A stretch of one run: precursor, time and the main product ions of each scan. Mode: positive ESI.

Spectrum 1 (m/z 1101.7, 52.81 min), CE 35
(1083.6, 284)|(1043.4, 185)|(988.6, 38)|(970.5, 37)|(892.4, 64)|(891.4, 79)|(665.3, 1000)|(647.3, 279)|(632.4, 33)|(607.3, 106)|(504.4, 42)|(486.2, 83)|(485.3, 160)|(339.3, 70)

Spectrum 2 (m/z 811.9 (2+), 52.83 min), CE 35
(1222.6, 53)|(1166.5, 61)|(1165.5, 149)|(1164.5, 59)|(1066.5, 53)|(802.3, 60)|(793.8, 76)|(788.6, 193)|(738.0, 67)|(737.0, 1000)|(723.1, 127)|(681.1, 177)|(680.3, 365)|(666.3, 89)

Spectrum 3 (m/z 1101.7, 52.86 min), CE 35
(1083.7, 283)|(1043.4, 170)|(988.6, 35)|(970.6, 45)|(892.4, 54)|(891.4, 72)|(665.3, 1000)|(647.3, 309)|(632.2, 50)|(607.3, 96)|(504.3, 39)|(486.2, 69)|(485.3, 164)|(339.2, 51)

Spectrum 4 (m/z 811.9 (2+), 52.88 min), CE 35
(1166.5, 131)|(1165.6, 220)|(1164.5, 88)|(1066.5, 89)|(802.6, 96)|(793.7, 97)|(788.7, 269)|(737.5, 1000)|(736.8, 817)|(723.5, 133)|(722.8, 124)|(681.0, 438)|(680.2, 494)|(666.3, 114)

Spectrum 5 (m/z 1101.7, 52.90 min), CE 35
(1083.7, 352)|(1043.4, 208)|(988.5, 38)|(970.4, 65)|(892.5, 62)|(891.4, 84)|(665.3, 1000)|(647.4, 304)|(607.3, 119)|(514.4, 39)|(504.3, 54)|(486.3, 74)|(485.3, 205)|(339.2, 66)

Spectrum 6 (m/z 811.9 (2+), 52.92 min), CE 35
(1222.5, 79)|(1166.6, 67)|(1165.5, 184)|(1164.5, 78)|(1066.5, 75)|(794.2, 96)|(789.1, 83)|(788.4, 169)|(737.6, 309)|(736.9, 1000)|(723.0, 174)|(681.1, 157)|(680.3, 494)|(666.3, 130)

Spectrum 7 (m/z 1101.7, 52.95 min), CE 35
(1083.6, 291)|(1043.4, 174)|(988.6, 37)|(970.5, 56)|(892.4, 61)|(891.4, 64)|(745.4, 33)|(665.3, 1000)|(647.3, 305)|(607.3, 98)|(504.3, 41)|(486.3, 84)|(485.3, 185)|(339.2, 59)

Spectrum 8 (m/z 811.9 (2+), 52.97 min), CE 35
(1166.6, 135)|(1165.6, 238)|(1066.5, 101)|(802.3, 128)|(793.8, 111)|(789.0, 260)|(788.3, 115)|(737.5, 884)|(736.8, 1000)|(723.1, 224)|(681.0, 387)|(680.3, 547)|(667.0, 121)|(666.3, 157)

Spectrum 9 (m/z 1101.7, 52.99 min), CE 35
(1083.5, 262)|(1043.4, 202)|(988.5, 38)|(970.5, 42)|(892.3, 93)|(891.3, 53)|(665.3, 1000)|(647.3, 281)|(632.3, 35)|(607.3, 72)|(504.3, 35)|(486.3, 72)|(485.3, 168)|(339.2, 58)

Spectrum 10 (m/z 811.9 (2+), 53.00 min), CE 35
(1166.5, 82)|(1165.6, 195)|(1164.5, 94)|(1066.5, 82)|(802.2, 82)|(794.1, 110)|(789.1, 127)|(788.4, 144)|(737.5, 496)|(736.8, 1000)|(722.9, 143)|(680.6, 544)|(680.0, 166)|(666.3, 140)

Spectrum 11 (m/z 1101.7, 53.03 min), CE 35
(1083.7, 275)|(1043.5, 209)|(988.4, 36)|(970.5, 35)|(892.3, 75)|(891.4, 53)|(665.3, 1000)|(647.3, 328)|(607.4, 127)|(514.3, 32)|(504.3, 49)|(486.2, 86)|(485.3, 164)|(339.2, 63)

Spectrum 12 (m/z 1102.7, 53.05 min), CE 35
(1084.6, 517)|(1044.5, 206)|(989.1, 60)|(893.5, 86)|(892.4, 124)|(666.4, 1000)|(665.3, 629)|(648.4, 337)|(647.3, 215)|(608.4, 77)|(607.5, 61)|(504.1, 63)|(486.3, 182)|(485.3, 159)

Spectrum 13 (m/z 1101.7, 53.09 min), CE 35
(1083.7, 272)|(1073.5, 35)|(1043.5, 219)|(988.4, 59)|(970.5, 41)|(892.5, 73)|(891.4, 67)|(665.4, 1000)|(647.4, 269)|(607.3, 117)|(504.3, 35)|(486.3, 87)|(485.3, 174)|(339.2, 82)

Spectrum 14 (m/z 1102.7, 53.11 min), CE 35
(1084.7, 493)|(1044.5, 337)|(989.5, 71)|(971.6, 98)|(893.3, 60)|(892.4, 175)|(666.3, 1000)|(665.3, 663)|(648.4, 294)|(647.3, 142)|(608.3, 92)|(607.3, 73)|(486.3, 186)|(485.3, 135)

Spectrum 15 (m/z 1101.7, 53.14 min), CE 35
(1083.6, 252)|(1043.5, 190)|(988.6, 50)|(970.6, 43)|(892.4, 56)|(891.3, 63)|(665.3, 1000)|(647.3, 300)|(607.4, 107)|(598.4, 36)|(504.4, 44)|(486.3, 52)|(485.3, 161)|(339.1, 47)

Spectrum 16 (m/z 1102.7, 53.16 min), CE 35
(1084.7, 526)|(1044.3, 278)|(989.4, 86)|(971.6, 102)|(893.4, 117)|(892.4, 110)|(746.2, 86)|(666.3, 1000)|(665.3, 597)|(648.4, 199)|(647.3, 232)|(608.3, 100)|(486.4, 199)|(485.4, 270)

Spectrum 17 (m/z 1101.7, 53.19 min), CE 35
(1083.7, 302)|(1043.5, 201)|(988.5, 35)|(970.5, 30)|(892.4, 56)|(891.4, 57)|(834.4, 32)|(665.3, 1000)|(647.3, 270)|(607.3, 114)|(486.3, 56)|(485.3, 174)|(372.3, 36)|(339.2, 46)

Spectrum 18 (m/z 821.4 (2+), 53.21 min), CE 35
(1246.6, 361)|(1226.5, 410)|(1169.5, 391)|(1133.5, 326)|(813.2, 1000)|(812.4, 448)|(804.9, 284)|(804.1, 458)|(799.1, 284)|(739.1, 477)|(683.1, 325)|(682.3, 517)|(677.1, 299)|(668.5, 555)

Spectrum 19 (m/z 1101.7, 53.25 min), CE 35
(1083.7, 247)|(1043.5, 193)|(970.5, 54)|(892.3, 61)|(891.4, 72)|(834.4, 36)|(745.3, 31)|(665.3, 1000)|(647.3, 275)|(607.4, 108)|(486.2, 67)|(485.3, 136)|(391.3, 34)|(339.3, 38)

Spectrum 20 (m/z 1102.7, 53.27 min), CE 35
(1084.6, 445)|(1074.4, 91)|(1044.6, 296)|(893.4, 161)|(892.5, 90)|(666.4, 1000)|(665.3, 693)|(648.5, 247)|(647.5, 251)|(608.4, 133)|(607.3, 82)|(486.3, 145)|(485.3, 148)|(339.2, 90)

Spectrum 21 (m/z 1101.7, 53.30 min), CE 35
(1083.6, 298)|(1043.4, 207)|(988.5, 51)|(970.4, 50)|(892.4, 88)|(891.4, 57)|(745.4, 42)|(665.3, 1000)|(647.3, 253)|(607.3, 82)|(504.3, 48)|(486.3, 70)|(485.3, 189)|(339.3, 59)

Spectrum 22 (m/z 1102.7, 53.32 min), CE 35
(1084.5, 471)|(1044.5, 300)|(893.4, 83)|(892.5, 86)|(666.3, 1000)|(665.3, 641)|(648.3, 309)|(647.2, 160)|(608.4, 73)|(504.4, 57)|(487.4, 54)|(486.3, 179)|(485.3, 136)|(339.1, 63)

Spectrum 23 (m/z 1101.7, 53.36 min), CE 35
(1083.5, 184)|(1043.6, 162)|(970.4, 77)|(892.3, 53)|(891.4, 47)|(859.3, 28)|(834.3, 43)|(665.4, 1000)|(647.3, 279)|(607.4, 78)|(486.3, 68)|(485.3, 106)|(391.2, 29)|(339.2, 42)

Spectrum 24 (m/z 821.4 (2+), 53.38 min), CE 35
(1246.6, 282)|(1227.6, 236)|(1226.5, 389)|(1169.5, 326)|(1133.5, 306)|(812.7, 1000)|(804.1, 489)|(799.1, 438)|(739.0, 377)|(733.4, 232)|(682.3, 577)|(676.9, 242)|(668.5, 368)|(478.3, 234)

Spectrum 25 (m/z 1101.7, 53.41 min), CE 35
(1083.7, 250)|(1073.5, 33)|(1043.5, 138)|(988.5, 39)|(892.2, 54)|(891.3, 56)|(665.3, 1000)|(647.4, 261)|(632.3, 28)|(607.3, 99)|(504.4, 40)|(486.2, 55)|(485.3, 117)|(339.2, 39)

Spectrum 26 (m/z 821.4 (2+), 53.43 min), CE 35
(1246.6, 434)|(1226.6, 509)|(1169.5, 338)|(1133.6, 353)|(812.6, 1000)|(804.2, 505)|(739.1, 450)|(733.5, 296)|(725.1, 333)|(702.1, 318)|(690.8, 296)|(682.5, 845)|(677.1, 315)|(668.7, 615)

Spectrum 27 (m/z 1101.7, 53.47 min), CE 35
(1083.6, 289)|(1043.5, 156)|(988.6, 36)|(970.6, 41)|(892.4, 77)|(891.4, 56)|(665.3, 1000)|(647.3, 243)|(607.2, 85)|(514.1, 33)|(504.3, 47)|(486.4, 80)|(485.4, 175)|(339.3, 70)

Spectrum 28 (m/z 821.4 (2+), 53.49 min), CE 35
(1246.6, 351)|(1227.6, 285)|(1226.5, 544)|(1169.4, 444)|(1133.5, 333)|(812.7, 1000)|(804.5, 529)|(803.9, 307)|(739.1, 355)|(733.5, 285)|(725.2, 313)|(702.2, 294)|(682.5, 701)|(669.0, 257)

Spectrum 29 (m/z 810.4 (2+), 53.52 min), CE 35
(1221.6, 94)|(1165.5, 82)|(1164.5, 207)|(1065.5, 102)|(994.4, 53)|(793.1, 99)|(788.1, 203)|(736.5, 1000)|(727.7, 54)|(723.0, 53)|(722.3, 96)|(680.0, 536)|(666.5, 53)|(665.9, 124)

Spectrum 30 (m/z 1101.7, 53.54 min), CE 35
(1083.7, 260)|(1073.5, 33)|(1043.6, 169)|(970.6, 63)|(892.4, 37)|(891.2, 34)|(665.3, 1000)|(647.3, 234)|(607.3, 71)|(598.5, 30)|(504.4, 40)|(486.3, 64)|(485.3, 133)|(339.2, 37)

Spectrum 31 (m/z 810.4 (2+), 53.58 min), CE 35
(1222.6, 39)|(1221.5, 74)|(1165.6, 76)|(1164.5, 169)|(1065.5, 84)|(994.5, 40)|(793.1, 86)|(788.5, 64)|(787.8, 123)|(736.5, 1000)|(727.7, 51)|(722.6, 139)|(680.0, 521)|(666.0, 153)

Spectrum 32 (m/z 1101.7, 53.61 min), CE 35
(1083.7, 299)|(1043.4, 218)|(988.5, 44)|(970.6, 81)|(892.5, 82)|(891.4, 57)|(665.3, 1000)|(647.4, 252)|(632.3, 49)|(607.4, 83)|(504.1, 36)|(486.2, 44)|(485.3, 168)|(339.3, 79)

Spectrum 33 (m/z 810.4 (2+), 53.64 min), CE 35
(1222.6, 37)|(1221.6, 94)|(1165.5, 89)|(1164.5, 199)|(1065.5, 79)|(994.5, 54)|(793.5, 66)|(792.8, 34)|(788.1, 194)|(736.5, 1000)|(727.7, 64)|(722.6, 155)|(680.0, 581)|(666.0, 150)

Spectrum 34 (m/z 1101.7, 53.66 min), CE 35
(1083.6, 326)|(1043.4, 210)|(970.4, 38)|(892.3, 94)|(891.4, 62)|(834.4, 36)|(745.4, 39)|(665.3, 1000)|(647.3, 266)|(632.5, 40)|(607.3, 90)|(486.2, 70)|(485.3, 171)|(339.3, 39)

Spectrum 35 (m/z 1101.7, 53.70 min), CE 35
(1083.6, 265)|(1043.4, 192)|(988.4, 34)|(970.5, 31)|(892.4, 48)|(891.4, 46)|(859.4, 30)|(745.4, 30)|(665.4, 1000)|(647.3, 236)|(607.3, 111)|(486.3, 63)|(485.3, 149)|(339.3, 51)

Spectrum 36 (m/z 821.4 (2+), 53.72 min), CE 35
(1246.6, 353)|(1226.5, 358)|(1169.5, 327)|(1133.5, 286)|(813.5, 248)|(812.7, 1000)|(804.9, 281)|(804.2, 493)|(738.8, 313)|(733.7, 369)|(691.0, 245)|(683.0, 432)|(682.3, 426)|(668.5, 536)

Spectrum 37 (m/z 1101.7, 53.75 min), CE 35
(1083.6, 255)|(1043.4, 193)|(988.5, 51)|(970.5, 37)|(892.5, 49)|(891.4, 55)|(665.3, 1000)|(647.4, 248)|(632.4, 33)|(607.3, 91)|(504.3, 41)|(486.3, 61)|(485.3, 165)|(339.2, 38)

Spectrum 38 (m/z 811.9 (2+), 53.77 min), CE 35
(1166.5, 154)|(1165.6, 184)|(1164.6, 79)|(1067.6, 71)|(789.1, 210)|(788.5, 107)|(737.5, 1000)|(736.7, 541)|(723.2, 175)|(681.5, 88)|(680.8, 410)|(680.2, 315)|(666.9, 121)|(666.2, 113)

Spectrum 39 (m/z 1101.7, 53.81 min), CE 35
(1083.6, 308)|(1043.5, 248)|(970.5, 66)|(892.3, 47)|(891.5, 56)|(665.3, 1000)|(647.2, 257)|(632.5, 49)|(607.2, 94)|(598.5, 38)|(504.1, 51)|(486.3, 88)|(485.3, 176)|(339.3, 85)

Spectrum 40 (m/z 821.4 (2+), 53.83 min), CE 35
(1246.6, 569)|(1227.6, 393)|(1226.5, 619)|(1169.5, 528)|(1133.5, 621)|(813.2, 1000)|(812.4, 645)|(804.5, 717)|(739.0, 495)|(733.6, 472)|(683.0, 439)|(682.2, 667)|(669.0, 432)|(668.3, 463)

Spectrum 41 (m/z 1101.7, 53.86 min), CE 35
(1083.7, 255)|(1043.5, 197)|(970.4, 42)|(892.3, 62)|(891.4, 47)|(745.3, 30)|(665.3, 1000)|(647.4, 263)|(632.3, 32)|(607.3, 89)|(504.4, 39)|(486.2, 71)|(485.3, 130)|(339.1, 63)

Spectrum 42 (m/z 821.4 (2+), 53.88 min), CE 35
(1246.6, 375)|(1227.5, 214)|(1226.5, 485)|(1169.5, 327)|(1133.5, 327)|(812.7, 1000)|(804.2, 441)|(799.1, 224)|(738.9, 321)|(701.9, 212)|(691.1, 241)|(682.6, 769)|(668.3, 325)|(648.4, 207)

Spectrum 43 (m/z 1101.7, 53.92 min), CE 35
(1083.6, 261)|(1043.5, 201)|(988.4, 36)|(892.5, 44)|(891.6, 39)|(665.3, 1000)|(647.3, 200)|(607.3, 100)|(514.3, 43)|(504.2, 44)|(486.3, 86)|(485.3, 123)|(391.3, 41)|(339.3, 81)

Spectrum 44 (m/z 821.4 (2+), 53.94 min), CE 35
(1246.6, 397)|(1227.5, 262)|(1226.5, 378)|(1169.4, 305)|(1133.6, 262)|(813.6, 326)|(812.7, 1000)|(805.1, 318)|(804.2, 543)|(739.1, 457)|(691.1, 234)|(682.4, 848)|(677.1, 260)|(668.5, 570)

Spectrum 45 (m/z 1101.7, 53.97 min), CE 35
(1083.7, 299)|(1043.4, 204)|(988.6, 38)|(892.5, 67)|(891.4, 48)|(665.3, 1000)|(647.3, 280)|(632.4, 42)|(607.3, 79)|(514.3, 38)|(504.3, 44)|(486.2, 81)|(485.3, 158)|(339.2, 70)

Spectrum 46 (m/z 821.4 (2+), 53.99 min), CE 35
(1246.7, 361)|(1227.5, 227)|(1226.5, 458)|(1169.5, 284)|(1133.5, 271)|(812.7, 1000)|(804.2, 690)|(799.3, 248)|(738.8, 255)|(733.6, 241)|(682.9, 305)|(682.2, 535)|(668.6, 487)|(478.4, 240)

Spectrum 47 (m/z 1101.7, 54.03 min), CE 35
(1083.6, 304)|(1043.3, 187)|(970.5, 44)|(892.4, 80)|(891.3, 75)|(834.4, 39)|(665.4, 1000)|(647.4, 271)|(607.3, 110)|(598.4, 33)|(486.2, 80)|(485.3, 133)|(391.4, 46)|(339.3, 44)

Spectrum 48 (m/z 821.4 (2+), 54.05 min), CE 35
(1246.6, 432)|(1227.5, 284)|(1226.5, 405)|(1169.5, 445)|(1133.5, 228)|(812.7, 1000)|(804.2, 438)|(739.4, 244)|(738.8, 271)|(690.9, 253)|(682.2, 467)|(677.0, 221)|(668.6, 618)|(478.4, 215)

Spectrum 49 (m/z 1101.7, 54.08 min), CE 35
(1083.6, 321)|(1043.5, 204)|(988.5, 67)|(970.5, 34)|(892.5, 62)|(891.6, 65)|(745.2, 40)|(665.3, 1000)|(647.3, 278)|(632.4, 36)|(607.4, 117)|(486.4, 65)|(485.3, 165)|(339.2, 51)

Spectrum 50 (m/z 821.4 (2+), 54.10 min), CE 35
(1246.6, 378)|(1227.5, 365)|(1226.5, 573)|(1169.5, 356)|(1133.6, 361)|(812.7, 1000)|(804.2, 759)|(799.0, 263)|(739.2, 448)|(733.5, 378)|(725.0, 333)|(702.0, 301)|(682.4, 858)|(668.5, 624)

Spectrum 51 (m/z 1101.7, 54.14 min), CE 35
(1083.6, 275)|(1043.4, 208)|(970.5, 39)|(892.3, 65)|(891.5, 60)|(665.3, 1000)|(647.3, 245)|(632.4, 40)|(607.4, 98)|(504.4, 74)|(486.2, 72)|(485.4, 169)|(391.3, 42)|(339.3, 75)

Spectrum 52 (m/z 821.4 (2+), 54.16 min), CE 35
(1246.6, 364)|(1227.6, 293)|(1226.6, 347)|(1169.5, 246)|(1133.6, 284)|(813.5, 263)|(812.8, 1000)|(805.1, 289)|(804.2, 502)|(739.6, 290)|(738.8, 285)|(683.0, 407)|(682.2, 551)|(668.5, 453)

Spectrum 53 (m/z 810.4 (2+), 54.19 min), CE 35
(1221.5, 84)|(1165.6, 62)|(1164.5, 200)|(1065.5, 92)|(994.4, 46)|(793.1, 94)|(788.5, 41)|(787.9, 138)|(736.5, 1000)|(727.7, 55)|(722.5, 149)|(680.4, 148)|(679.8, 390)|(666.0, 151)

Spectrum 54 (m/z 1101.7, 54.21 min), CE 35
(1083.6, 286)|(1073.5, 58)|(1043.4, 195)|(988.5, 60)|(970.5, 52)|(892.3, 86)|(891.5, 97)|(665.3, 1000)|(647.3, 286)|(607.4, 89)|(486.3, 80)|(485.3, 159)|(391.4, 45)|(339.2, 72)

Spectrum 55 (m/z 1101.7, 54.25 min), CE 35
(1083.7, 225)|(1043.5, 166)|(970.5, 52)|(892.4, 47)|(891.4, 40)|(665.3, 1000)|(647.3, 236)|(632.4, 28)|(607.3, 78)|(514.4, 38)|(504.2, 47)|(486.4, 54)|(485.3, 145)|(339.2, 80)

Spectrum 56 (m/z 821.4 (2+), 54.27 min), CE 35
(1246.6, 412)|(1226.5, 485)|(1169.5, 376)|(1133.5, 257)|(812.6, 1000)|(804.7, 507)|(803.9, 237)|(799.4, 212)|(739.0, 553)|(733.6, 289)|(682.6, 681)|(668.5, 441)|(660.0, 215)|(648.4, 245)

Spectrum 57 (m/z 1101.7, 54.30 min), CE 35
(1083.7, 267)|(1043.5, 181)|(988.5, 42)|(970.4, 54)|(892.2, 53)|(891.4, 50)|(665.3, 1000)|(647.2, 316)|(607.3, 109)|(514.3, 38)|(504.2, 37)|(486.3, 59)|(485.3, 173)|(339.2, 73)

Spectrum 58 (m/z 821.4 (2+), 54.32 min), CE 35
(1246.6, 457)|(1227.5, 318)|(1226.5, 637)|(1169.6, 423)|(1133.5, 531)|(813.0, 724)|(812.4, 516)|(804.2, 1000)|(799.1, 341)|(739.0, 433)|(725.0, 369)|(682.3, 642)|(668.9, 310)|(668.3, 410)

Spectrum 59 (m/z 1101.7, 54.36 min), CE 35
(1083.6, 258)|(1043.5, 180)|(988.5, 41)|(892.4, 85)|(891.3, 65)|(665.3, 1000)|(647.4, 234)|(632.3, 45)|(607.3, 83)|(504.4, 38)|(486.3, 55)|(485.3, 134)|(391.3, 44)|(339.2, 65)

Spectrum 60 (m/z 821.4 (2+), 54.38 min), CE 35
(1247.6, 232)|(1246.6, 516)|(1226.5, 483)|(1169.4, 495)|(1133.5, 402)|(962.5, 233)|(813.0, 1000)|(804.1, 694)|(738.9, 304)|(725.0, 301)|(682.5, 628)|(677.0, 273)|(668.5, 600)|(478.4, 244)

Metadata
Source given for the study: Jatropha curcas
Acquired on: LTQ-FT (Thermo Fisher Scientific)
Sample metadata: organism: Jatropha curcas; isolate: KDRI2022_MSR1_SSP003; tissue: leaf
Title: Jatropha curcas leaf metabolite analysis
